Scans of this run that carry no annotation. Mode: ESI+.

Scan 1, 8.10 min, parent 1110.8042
strong (>30%): 784.5742 783.5647 782.5648
medium (5-30%): 785.5868 757.5468 756.5385 724.4935 723.4837 184.0722
weak (<5%): 786.5844 786.5532 784.4591 782.4295 782.3574 781.6149 761.5610 760.5806 725.5043 698.4588 573.4910 146.9823 87.1015

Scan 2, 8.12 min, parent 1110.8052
strong (>30%): 783.5684 782.5656
medium (5-30%): 785.5867 784.5784 723.4915
weak (<5%): 786.5795 756.5550 725.5045 724.4933 599.5041 146.9797

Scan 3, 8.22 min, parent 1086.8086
strong (>30%): 784.5782 783.5654 782.5640
medium (5-30%): 785.5836 756.5526 723.4927
weak (<5%): 786.5881 784.4684 782.4300 782.3813 758.5449 757.5478 726.5161 725.5102 724.4965 146.9828

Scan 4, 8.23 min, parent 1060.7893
strong (>30%): 757.5542 756.5510
medium (5-30%): 758.5585 697.4786
weak (<5%): 759.5666 698.4827 573.4859 146.9829

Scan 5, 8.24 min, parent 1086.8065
strong (>30%): 784.5782 783.5656 782.5638
medium (5-30%): 785.5836 756.5509 723.4974
weak (<5%): 786.5945 783.4144 781.6211 780.5456 757.5532 725.4917 724.4899 697.4789 599.5063 146.9804

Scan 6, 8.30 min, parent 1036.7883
strong (>30%): 757.5558 756.5524
medium (5-30%): 758.5591 697.4766
weak (<5%): 759.5529 756.3736 699.4861 698.4852 573.4778 146.9807

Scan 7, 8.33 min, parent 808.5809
strong (>30%): 184.0730
medium (5-30%): 808.5810 750.5173 749.5083 625.5203 146.9819
weak (<5%): 751.5178 628.5437 627.5399 626.5258 605.5423 604.5479 603.5331 185.0726 86.0964

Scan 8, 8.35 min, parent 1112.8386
strong (>30%): 783.5643 782.5702 757.5563 756.5474
medium (5-30%): 808.5656 784.5892 784.5380 781.6353 758.5551 758.3969 756.4501 724.4984 723.5060 723.4700 700.4885 622.0585 576.3988 146.9807

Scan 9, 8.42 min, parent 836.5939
strong (>30%): 184.0729
medium (5-30%): 652.5370 284.9967 283.9967 268.0046 185.0790 146.9812 83.0722
weak (<5%): 836.5826 834.5934 653.5472 651.5300 599.4768 576.5135 575.4931 509.2788 478.3276 341.3051

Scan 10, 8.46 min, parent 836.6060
strong (>30%): 184.0720
medium (5-30%): 651.5448 576.5079 509.2792 341.3031 322.0256 284.0001 268.0038 208.0037 185.0809 146.9751
weak (<5%): 836.6170 776.5858 652.5397 575.4948 504.3323 480.1934 424.2535 294.9325 102.0896

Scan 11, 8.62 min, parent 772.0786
strong (>30%): 184.0731
medium (5-30%): 756.5453 734.5905
weak (<5%): 722.5682 248.1591 185.0780

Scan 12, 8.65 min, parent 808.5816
strong (>30%): 184.0725
medium (5-30%): 808.5828 749.5089 626.5188 625.5146 146.9815
weak (<5%): 751.5192 750.5161 627.5318 603.5198 185.0772 164.9940 146.9426 125.0003 119.0833

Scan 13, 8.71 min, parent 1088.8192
strong (>30%): 757.5540 756.5501
medium (5-30%): 758.5635 697.4737
weak (<5%): 784.5798 782.5648 758.4614 757.6860 757.4797 756.3960 699.4959 698.4767 698.4363 573.4871 551.4951 146.9826 87.1015 86.0976

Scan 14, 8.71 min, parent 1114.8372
strong (>30%): 784.5786 783.5704 782.5636
medium (5-30%): 785.5818 782.4563
weak (<5%): 810.5840 786.6032 786.5590 785.4819 781.5575 761.5540 756.5498 725.5173 724.4813 723.4984 600.5021 479.3356 305.9800 184.0718 86.0965

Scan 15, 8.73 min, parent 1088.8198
strong (>30%): 757.5555 756.5477
medium (5-30%): 783.5825 758.5651 758.5133 698.4915 697.4720 184.0710
weak (<5%): 551.5052

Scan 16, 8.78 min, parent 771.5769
strong (>30%): 184.0732
medium (5-30%): 756.5620 711.4976
weak (<5%): 757.5490 221.0680 185.0698 146.9813

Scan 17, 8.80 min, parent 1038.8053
strong (>30%): 757.5555 756.5504
medium (5-30%): 758.5571 697.4695
weak (<5%): 760.5577 759.5460 757.4560 699.4769 698.4721 573.4841 358.0875 184.0649

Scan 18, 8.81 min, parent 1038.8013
strong (>30%): 757.5559 756.5503
medium (5-30%): 758.5628 697.4828 146.9790
weak (<5%): 760.9040 759.5626 757.4351 756.4301 698.5215 698.4766 574.4908 573.5053 424.9356

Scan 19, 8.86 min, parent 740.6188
strong (>30%): 185.0736 184.0718
medium (5-30%): 736.5779 370.3509 369.3458 359.8639 239.1709 207.2167 186.0792

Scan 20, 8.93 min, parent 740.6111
strong (>30%): 185.0758 184.0717
medium (5-30%): 381.2942 201.1512 186.0763 127.0077
weak (<5%): 737.5922 662.5724 341.2977 165.1594 147.1150

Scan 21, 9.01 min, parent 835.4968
strong (>30%): 184.0711
medium (5-30%): 653.5458 651.5628 649.5233 551.5107 341.3009 305.9818 283.9988 268.0051 239.2385 185.1341 146.9527 125.0012
weak (<5%): 648.5617 576.4989 265.9748

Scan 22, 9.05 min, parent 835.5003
strong (>30%): 184.0721
medium (5-30%): 652.5410 651.5423 575.4974 551.5031 285.9922 283.9933 268.0068 185.0761
weak (<5%): 653.5450 576.5049 322.0182 284.9947 184.0135 174.1332

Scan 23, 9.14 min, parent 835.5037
strong (>30%): 184.0714
medium (5-30%): 651.5303 575.5084 322.0085 284.9873 283.9979 268.0041 207.9986
weak (<5%): 680.4986 340.0151 305.9854 185.0728 109.1047

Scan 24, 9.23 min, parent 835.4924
strong (>30%): 184.0742
medium (5-30%): 776.5413 652.5448 651.5254 649.5276 577.5179 552.4940 551.4970 322.0120 283.9981 282.0145 281.9659 268.0024 266.9948 265.9899 207.9970 185.0840 104.1067

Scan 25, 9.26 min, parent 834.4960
strong (>30%): 283.9943 184.0719
medium (5-30%): 652.5272 651.5251 575.5049 552.5031 551.4919 506.3677 398.2695 322.0141 310.0073 296.9517 267.9987 218.0145 207.9983 207.9790 185.0806 137.1286

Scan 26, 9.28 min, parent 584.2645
strong (>30%): 300.1412 299.1391 286.1282
medium (5-30%): 299.0933 287.1301 285.1189 227.1130
weak (<5%): 557.9971 541.2899 462.2053 300.8454 272.1065 271.1134 269.0985 215.0870 131.0678

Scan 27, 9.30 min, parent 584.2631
strong (>30%): 299.1374
medium (5-30%): 300.1400 286.1302 227.1190
weak (<5%): 512.2375 511.2484 301.1469 298.1305 288.1392 287.1336 285.1162 272.1053 271.1418 271.1065 269.1046 268.1212 258.1056 257.1238 253.0917 240.1242 224.1063 213.1019 212.0931 211.0814 184.0676

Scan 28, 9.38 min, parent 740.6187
strong (>30%): 184.0721
medium (5-30%): 264.2279 187.0780 186.0793 185.0776 165.1649 161.1339 149.0591 125.1234 121.1011 119.0822

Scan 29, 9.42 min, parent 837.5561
strong (>30%): 184.0734
medium (5-30%): 652.5480 651.5440 575.5106 322.0095 283.9958 268.0023 207.9991
weak (<5%): 654.5530 578.2197 341.2952 281.9414 269.0031 265.9809 185.0735 104.1129

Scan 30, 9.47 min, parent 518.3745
strong (>30%): 417.2570 361.1896 305.1329
medium (5-30%): 474.3250 473.3106 418.2607 362.1896 360.2053 306.1313 249.0697 124.0852

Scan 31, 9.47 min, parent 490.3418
strong (>30%): 361.1898 305.1310
medium (5-30%): 417.2507 362.1902 361.2557 306.1338 249.0725
weak (<5%): 473.3059

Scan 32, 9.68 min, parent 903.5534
strong (>30%): 283.9980 268.0030 184.0747
medium (5-30%): 868.5375 627.5357 605.5472 604.5508 603.5402 590.2848 585.2343 584.2469 341.3122 325.0038 322.0140 305.9753 285.9957 285.0034 281.9830 270.0056 269.0042 265.9965 104.1046
weak (<5%): 887.5532 786.5960 735.5834 734.5613 606.3043 593.2941 591.2902 576.2855 534.2655 395.1308 306.0326 303.9507 267.2681 266.9948

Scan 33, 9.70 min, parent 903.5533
strong (>30%): 283.9984 268.0037 184.0706
medium (5-30%): 886.5073 869.5102 627.5316 604.5202 603.5350 601.5132 584.2374 534.2786 507.3600 341.2991 340.0265 325.0031 323.0179 322.0129 305.9840 284.9983 281.9903 268.9982
weak (<5%): 882.4785 734.5624 718.4476 629.5592 618.2580 605.5519 590.2889 577.5188 574.1343 573.5032 324.0214 303.9755 294.9872 286.0099 263.2377

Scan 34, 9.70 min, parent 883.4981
strong (>30%): 305.9785 283.9999
medium (5-30%): 883.5057 763.5904 625.5137 604.5145 603.5344 590.2880 579.5191 577.5187 534.2578 506.3666 395.2777 342.1205 323.0410 322.0156 307.9841 306.9800 305.8999 295.9881 286.0038 285.0024 283.9590 282.9867 281.9759 269.9965 269.0095 268.0027 267.2688 208.0025 184.0708 173.1289 83.0850

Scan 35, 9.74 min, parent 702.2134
strong (>30%): 359.0312 355.0681 299.0547 285.0076
medium (5-30%): 431.0729 430.0855 429.0881 373.0936 371.1012 361.0259 360.0270 357.0694 356.0716 356.0246 341.0166 300.0673 299.0099 297.0738 287.0038 286.0052 281.0479 267.9919 267.0017 239.1002 226.0418 225.0453 223.0623 184.0749 167.0548 149.0492
weak (<5%): 358.0612 305.0098 298.0826 224.0339 221.0812 169.0254

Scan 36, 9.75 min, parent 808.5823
strong (>30%): 184.0726
medium (5-30%): 808.5789 749.5001 627.5379 146.9811
weak (<5%): 772.6686 761.5812 750.5145 626.5264 626.4935 625.5086 604.5446 603.5309 310.9915 282.8202 265.2459 247.0115 200.9856 119.0810 109.0920 86.0978

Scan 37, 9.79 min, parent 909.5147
strong (>30%): 305.9815 283.9990
medium (5-30%): 909.5277 629.5555 628.5482 628.2612 599.5105 578.5247 323.0023 308.9803 307.9754 306.9795 289.9834 285.0004 283.0216 268.0014 99.0802
weak (<5%): 884.5062 649.5028 605.5511 603.5353 579.5539 570.2375 544.3376 507.4341 361.8441 322.0330 303.9825 286.0087 284.9642 281.9771 269.9995 269.0110 267.0021 225.0466 184.0726

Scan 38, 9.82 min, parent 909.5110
strong (>30%): 305.9817 283.9984 268.0010
medium (5-30%): 909.5021 756.5723 629.5598 605.5325 578.2569 577.5171 532.2603 507.1276 322.0150 306.9821 303.9834 295.1016 285.9961 285.0007 283.0173 282.9840 281.9893 269.0049 244.9190 109.1041
weak (<5%): 286.9711 266.9945 265.9975 184.0636

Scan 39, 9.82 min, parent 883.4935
strong (>30%): 306.9798 305.9801 283.9968 268.0022
medium (5-30%): 883.4850 604.5466 603.5375 579.5308 533.2605 513.1470 506.3636 485.1938 352.0627 326.0148 324.0170 322.0153 312.0120 305.9202 300.0780 289.9884 285.0016 283.9572 283.0175 270.0104 269.0073 246.9090 206.0533 201.1556 191.1829 185.0565 163.1444 95.0875

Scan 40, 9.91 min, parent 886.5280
strong (>30%): 305.9795 283.9990 268.0016
medium (5-30%): 884.4929 883.4956 883.4437 882.4969 716.3217 628.5411 626.5257 624.2850 605.5801 605.5223 604.5336 603.5378 590.2867 551.4661 506.3477 378.1590 324.0363 323.0103 322.0151 307.9824 306.9787 289.9671 285.0036 281.9985 279.0331 270.0047 269.0001 267.9683 265.9956 263.2401 184.0775 149.0634
weak (<5%): 606.5615

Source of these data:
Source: Mus musculus
Acquired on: maXis
Run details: material: liver; treatment: antibiotics and bile acid gavage
Title: Antibiotic Mice Liver data
